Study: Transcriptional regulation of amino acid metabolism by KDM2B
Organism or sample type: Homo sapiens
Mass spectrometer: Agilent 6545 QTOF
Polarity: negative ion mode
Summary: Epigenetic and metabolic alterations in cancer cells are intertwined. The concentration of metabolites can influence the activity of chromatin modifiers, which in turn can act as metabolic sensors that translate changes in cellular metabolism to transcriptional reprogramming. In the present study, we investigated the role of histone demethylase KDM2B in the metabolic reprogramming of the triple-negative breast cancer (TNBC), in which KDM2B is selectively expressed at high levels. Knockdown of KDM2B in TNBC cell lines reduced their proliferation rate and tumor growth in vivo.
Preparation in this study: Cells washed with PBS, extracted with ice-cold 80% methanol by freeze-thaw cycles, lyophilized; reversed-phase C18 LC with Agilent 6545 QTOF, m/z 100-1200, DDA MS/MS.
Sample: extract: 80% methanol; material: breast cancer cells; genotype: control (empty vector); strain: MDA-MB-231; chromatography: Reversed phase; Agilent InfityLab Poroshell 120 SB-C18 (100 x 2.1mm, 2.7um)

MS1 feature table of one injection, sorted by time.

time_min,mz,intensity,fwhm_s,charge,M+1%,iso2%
13.41,161.0444,5.8e4,21,-,-,-
13.41,227.1283,4.9e4,5,-,-,-
13.41,298.9939,4.4e4,4,-,-,-
13.42,519.0275,2.2e5,112,-,-,-
13.42,453.0171,1.1e5,10,-,-,-
13.42,565.0507,8.2e4,7,-,-,-
13.42,525.0197,6.5e4,7,-,-,-
13.42,245.0017,5.9e4,8,-,-,-
13.44,377.0038,9.5e4,8,-,-,-
13.44,425.0054,9.0e4,82,-,-,-
13.44,367.0012,7.7e4,76,-,-,-
13.44,283.1915,5.5e4,6,-,-,-
13.44,623.0561,4.4e4,25,-,-,-
13.45,374.9897,1.4e5,5,-,-,-
13.45,322.9933,1.3e5,13,-,-,-
13.45,397.0110,1.1e5,49,1,15,-
13.45,485.0053,1.0e5,19,-,-,-
13.45,338.9887,9.8e4,18,-,-,-
13.45,457.0308,8.9e4,60,-,-,-
13.47,269.0021,4.0e4,8,-,-,-
13.48,287.1506,4.3e4,4,-,-,-
13.48,221.9466,4.1e4,6,-,-,-
13.50,215.0415,5.6e4,68,-,-,-
13.51,102.9474,2.1e5,21,-,-,-
13.51,325.1485,1.4e5,10,-,-,-
13.51,213.1493,7.2e4,5,-,-,-
13.51,211.8734,5.4e4,19,-,-,-
13.51,615.0104,4.6e4,19,-,-,-
13.52,239.1283,3.5e5,4,1,15,-
13.52,396.9922,1.1e5,11,-,-,-
13.52,325.0092,7.2e4,3,-,-,-
13.52,195.1382,4.0e4,4,-,-,-
13.52,286.9953,4.0e4,3,-,-,-
13.52,213.8707,4.0e4,15,-,-,-
13.53,138.9057,6.1e4,20,-,-,-
13.54,188.9323,1.6e5,25,-,-,-
13.54,182.8957,1.2e5,20,-,-,-
13.54,380.9981,9.8e4,9,-,-,-
13.54,170.8697,9.6e4,19,-,-,-
13.54,428.9983,8.6e4,5,-,-,-
13.54,392.9982,8.0e4,16,-,-,-
13.54,331.0001,7.6e4,5,-,-,-
13.54,172.8668,6.7e4,16,-,-,-
13.54,128.8767,4.7e4,18,-,-,-
13.55,180.8987,3.3e5,21,-,-,-
13.55,435.0076,1.6e5,130,-,-,-
13.55,529.0312,1.4e5,92,-,-,-
13.55,481.0130,1.1e5,5,-,-,-
13.55,189.9307,9.4e4,23,-,-,-
13.55,535.0224,8.9e4,88,-,-,-
13.55,273.1711,5.9e4,5,-,-,-
13.55,575.0154,5.5e4,3,-,-,-
13.55,336.8585,5.1e4,13,-,-,-
13.55,269.0037,4.1e4,20,-,-,-
13.56,547.0206,1.5e5,106,-,-,-
13.56,197.8072,1.1e5,19,-,-,-
13.56,195.8100,1.1e5,19,-,-,-
13.56,565.0121,1.1e5,10,-,-,-
13.56,375.0066,9.9e4,14,-,-,-
13.56,334.9939,9.4e4,42,-,-,-
13.56,324.9903,7.5e4,31,-,-,-
13.56,199.8043,6.2e4,20,-,-,-
13.56,627.0271,6.0e4,86,-,-,-
13.56,145.9405,4.9e4,23,-,-,-
13.58,136.9085,1.5e5,21,-,-,-
13.58,539.0355,7.1e4,82,-,-,-
13.58,163.0387,5.9e4,14,-,-,-
13.58,317.1975,4.9e4,4,-,-,-
13.58,605.0257,4.3e4,77,-,-,-
13.59,376.9853,9.5e4,5,-,-,-
13.59,495.0283,8.6e4,6,-,-,-
13.59,351.0085,8.0e4,62,-,-,-
13.59,575.0548,6.1e4,4,-,-,-
13.59,607.0237,5.3e4,34,-,-,-
13.59,148.9176,5.0e4,20,-,-,-
13.60,243.1602,1.1e5,5,-,-,-
13.60,613.0106,5.3e4,48,-,-,-
13.60,488.0233,4.5e4,85,-,-,-
13.60,259.1916,4.3e4,5,-,-,-
13.61,485.1927,1.6e5,5,1,28,-
13.61,457.0308,7.7e4,8,-,-,-
13.61,126.8797,6.3e4,19,-,-,-
13.61,289.0733,5.4e4,9,-,-,-
13.61,223.8484,4.3e4,15,-,-,-
13.62,134.8638,8.7e4,21,-,-,-
13.62,313.1486,7.2e4,10,1,23,-
13.62,573.0190,5.5e4,9,-,-,-
13.63,415.0021,1.2e5,62,-,-,-
13.63,429.0173,9.9e4,37,-,-,-
13.63,495.0091,8.9e4,38,-,-,-
13.64,132.8665,1.7e5,21,-,-,-
13.64,439.0020,1.2e5,144,-,-,-
13.64,543.0467,1.0e5,93,1,22,-
13.64,427.0016,7.9e4,12,-,-,-
13.64,326.9888,7.4e4,76,-,-,-
13.64,277.1810,4.4e4,7,-,-,-
13.65,215.1649,1.7e5,5,1,14,-
13.65,355.1763,1.2e5,5,1,14,-
13.65,377.0039,8.4e4,37,-,-,-
13.65,244.9850,6.5e4,20,-,-,-
13.66,323.0138,1.3e5,12,-,-,-
13.66,565.0508,9.9e4,4,-,-,-
13.66,461.0047,9.5e4,77,-,-,-
13.66,345.1478,3.9e4,3,-,-,-
13.68,270.1715,9.9e4,4,-,-,-
13.69,221.9024,6.8e4,25,-,-,-
13.70,244.1376,4.5e4,8,-,-,-
13.71,289.0083,5.1e4,4,-,-,-
13.72,505.0111,2.2e5,107,1,20,-
13.72,237.1494,9.4e4,5,1,15,-
13.72,160.9754,4.7e4,8,-,-,-
13.72,641.0461,4.5e4,55,-,-,-
13.75,490.9947,1.2e5,100,-,-,-
13.75,565.0125,1.2e5,4,1,22,-
13.75,571.0409,5.5e4,58,-,-,-
13.75,243.1602,4.2e4,4,-,-,-
13.76,394.9949,8.7e4,28,-,-,-
13.76,407.0141,7.3e4,7,-,-,-
13.77,397.0109,9.0e4,7,-,-,-
13.77,347.0132,4.3e4,7,-,-,-
13.78,375.0526,3.3e5,5,1,14,-
13.78,329.0468,9.9e4,3,-,-,-
13.78,365.0235,6.7e4,6,-,-,-
13.80,331.0461,9.5e4,199,-,-,-
13.80,350.0519,8.6e4,240,-,-,-
13.80,362.9877,7.2e4,4,-,-,-
13.80,330.0487,5.4e4,267,-,-,-
13.81,533.0416,1.5e5,103,-,-,-
13.81,267.1602,5.5e4,4,-,-,-
13.81,115.0387,4.9e4,114,-,-,-
13.81,659.0341,4.7e4,72,-,-,-
13.82,481.0306,1.1e5,52,-,-,-
13.82,493.0111,1.0e5,96,-,-,-
13.82,396.9922,9.6e4,17,-,-,-
13.82,380.9981,8.9e4,6,-,-,-
13.82,431.0140,8.7e4,12,-,-,-
13.82,329.2336,4.4e4,5,-,-,-
13.83,431.0325,7.6e4,7,-,-,-
13.84,161.0444,5.7e4,7,-,-,-
13.85,283.1915,1.1e5,10,-,-,-
13.85,332.0420,1.1e5,410,-,-,-
13.85,392.9979,9.6e4,18,-,-,-
13.85,316.9846,9.0e4,3,-,-,-
13.86,162.9815,7.0e4,27,-,-,-
13.86,194.0296,5.5e4,76,-,-,-
13.86,333.0380,5.0e4,5,-,-,-
13.86,287.0125,4.2e4,11,-,-,-
13.87,314.9882,4.5e4,17,-,-,-
13.87,623.0546,4.1e4,8,-,-,-
13.87,520.0300,4.0e4,65,-,-,-
13.88,537.0179,2.0e5,109,-,-,-
13.88,561.0364,1.2e5,103,-,-,-
13.88,565.0123,1.2e5,5,-,-,-
13.88,427.0204,8.4e4,10,-,-,-
13.88,245.0658,5.7e4,5,-,-,-
13.88,571.0405,5.7e4,8,-,-,-
13.88,599.0362,5.6e4,39,1,25,-
13.88,605.0068,4.6e4,12,-,-,-
13.88,162.0424,3.9e4,73,-,-,-
13.89,452.9986,1.2e5,62,-,-,-
13.89,503.0156,1.0e5,130,-,-,-
13.89,375.0065,7.4e4,8,-,-,-
13.89,381.0171,7.0e4,3,-,-,-
13.89,575.0543,6.4e4,7,1,24,-
13.89,573.0008,5.2e4,13,-,-,-
13.89,645.0181,4.9e4,55,-,-,-
13.91,518.1789,8.9e4,5,1,31,-
13.91,285.0001,4.2e4,8,-,-,-
13.92,313.1486,2.5e5,6,1,18,-
13.92,360.9908,1.0e5,16,-,-,-
13.92,565.0505,1.0e5,4,1,22,-
13.92,509.0242,9.4e4,102,-,-,-
13.92,447.0271,9.2e4,6,-,-,-
13.92,591.0459,5.1e4,11,-,-,-
13.92,691.0431,4.2e4,23,-,-,-
13.93,179.0136,1.7e5,130,-,-,-
13.94,323.0139,1.0e5,8,-,-,-
13.96,327.1640,1.7e5,10,1,22,-
13.96,187.1331,9.6e4,4,-,-,-
13.98,397.0109,8.0e4,17,-,-,-
13.99,162.0187,1.0e5,5,-,-,-
13.99,336.1460,4.9e4,4,-,-,-
13.99,571.0025,4.8e4,3,-,-,-
14.00,394.9948,6.7e4,5,-,-,-
14.01,287.2232,1.6e5,13,1,18,-
14.01,257.1760,7.7e4,6,1,16,-
14.01,525.0557,7.3e4,8,-,-,-
14.01,381.0170,6.2e4,6,-,-,-
14.02,451.0025,1.0e5,8,-,-,-
14.03,299.1869,1.1e5,6,-,-,-
14.03,337.0294,6.7e4,16,-,-,-
14.03,314.9883,4.9e4,12,-,-,-
14.04,499.0212,1.3e5,113,-,-,-
14.04,374.9889,8.0e4,16,-,-,-
14.04,395.0132,7.3e4,9,-,-,-
14.04,540.9922,6.7e4,5,-,-,-
14.04,575.0154,6.6e4,5,-,-,-
14.04,346.9946,5.2e4,55,-,-,-
14.04,639.0294,4.2e4,56,-,-,-
14.04,641.0445,4.1e4,8,-,-,-
